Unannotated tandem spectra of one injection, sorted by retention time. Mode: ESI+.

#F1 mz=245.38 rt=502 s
ProductMz|Int.
55.07|2.7
67.12|6.4
79.13|4.9
93.16|21.7
107.19|7.2
109.21|7.3
111.19|6.1
117.19|6.0
119.20|4.6
135.21|47.2
139.21|15.8
153.24|47.4
163.24|7.1
181.27|100.0
199.29|13.5
213.32|7.5
245.36|5.1

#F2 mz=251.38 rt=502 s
ProductMz|Int.
59.11|36.5
95.14|19.0
125.15|30.4
131.22|18.0
135.18|29.3
145.24|23.0
149.24|20.3
173.27|22.8
177.27|18.4
191.30|38.1
193.28|29.9
205.33|23.4
209.32|45.5
219.32|24.8
233.35|55.8
251.38|100.0
251.40|27.5
251.41|19.7

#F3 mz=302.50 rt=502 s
ProductMz|Int.
85.11|4.6
95.14|71.8
99.14|96.0
131.22|9.1
149.24|16.0
165.25|10.4
173.54|9.2
175.29|26.8
177.27|31.0
189.31|18.1
207.34|11.4
209.32|14.9
217.34|42.4
235.37|100.0
253.36|9.6
267.42|37.1
302.53|29.6

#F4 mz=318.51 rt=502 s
ProductMz|Int.
135.18|10.3
191.30|33.9
199.31|19.1
205.33|17.5
209.32|21.5
213.34|24.8
223.35|39.3
233.35|41.1
241.36|41.0
251.38|68.7
255.39|35.2
259.35|17.9
259.39|28.2
265.41|100.0
283.41|16.3
301.44|63.3
318.56|19.6

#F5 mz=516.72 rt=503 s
ProductMz|Int.
173.55|33.3
371.52|30.4
389.51|34.3
389.54|31.8
403.54|31.4
417.57|40.0
421.60|32.9
449.59|45.3
449.63|75.2
463.66|43.9
467.62|63.8
467.65|46.8
468.62|30.8
481.65|58.3
481.68|100.0
482.65|32.4
482.69|31.7
499.68|30.2

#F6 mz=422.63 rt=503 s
ProductMz|Int.
313.45|37.8
327.48|35.3
345.51|41.8
359.54|38.6
373.50|45.7
387.56|79.7
390.61|31.8
405.59|100.0
422.60|69.6

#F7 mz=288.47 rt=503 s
ProductMz|Int.
85.11|3.2
101.12|7.5
109.17|4.1
111.15|8.1
121.22|25.9
123.20|4.6
137.20|7.4
147.26|4.0
157.26|5.7
167.24|4.5
175.29|18.2
179.28|9.0
185.28|5.5
193.31|23.4
203.31|26.6
211.34|7.0
221.34|22.9
239.36|100.0

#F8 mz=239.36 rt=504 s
ProductMz|Int.
55.07|12.9
95.14|18.4
111.15|30.2
121.22|34.7
123.17|44.1
123.20|18.7
133.23|21.4
137.20|20.4
157.26|17.4
161.26|40.8
175.29|39.7
179.28|69.8
193.31|33.5
203.31|32.5
207.31|65.2
221.34|26.0
239.37|100.0
239.38|30.4

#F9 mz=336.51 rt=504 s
ProductMz|Int.
199.31|12.5
213.34|18.0
217.30|7.7
239.38|7.5
241.36|29.4
255.39|39.9
259.35|14.6
259.39|27.4
273.37|9.0
273.42|14.1
283.41|14.3
301.44|100.0
302.45|12.3
319.47|87.9
320.47|10.9
336.51|9.9

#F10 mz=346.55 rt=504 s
ProductMz|Int.
61.07|14.6
107.19|3.9
110.17|24.6
111.15|6.5
128.20|33.9
135.25|5.3
158.22|18.8
159.21|13.9
173.54|4.4
176.25|64.7
194.28|37.6
297.43|4.9
298.50|7.8
328.52|17.2
329.50|10.5
346.55|100.0
346.61|7.6
346.64|6.4

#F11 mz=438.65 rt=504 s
ProductMz|Int.
325.47|34.0
329.46|32.2
343.49|55.5
357.52|36.7
361.49|28.3
361.52|43.7
371.52|42.2
375.55|47.9
385.55|30.2
389.51|30.3
389.55|66.1
403.57|98.0
421.57|45.3
421.60|100.0
438.61|38.0
438.65|58.3

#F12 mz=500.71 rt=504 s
ProductMz|Int.
171.29|29.6
329.46|19.2
375.52|25.6
389.54|20.0
403.54|21.3
407.57|24.3
421.57|24.2
435.60|44.0
449.63|28.7
449.66|19.3
453.59|23.1
453.62|41.9
466.74|100.0
467.66|36.1
467.69|19.1
467.74|24.1
468.66|22.7
484.76|52.7

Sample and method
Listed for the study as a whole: Synechococcus, environmental samples
Instrument: Orbitrap ID-X
Sample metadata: method: Orbitrap ID-X, positive mode, MS2; extract: PPL solid-phase extraction
Data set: DOM Interlab-LCMS 2021 - lab13
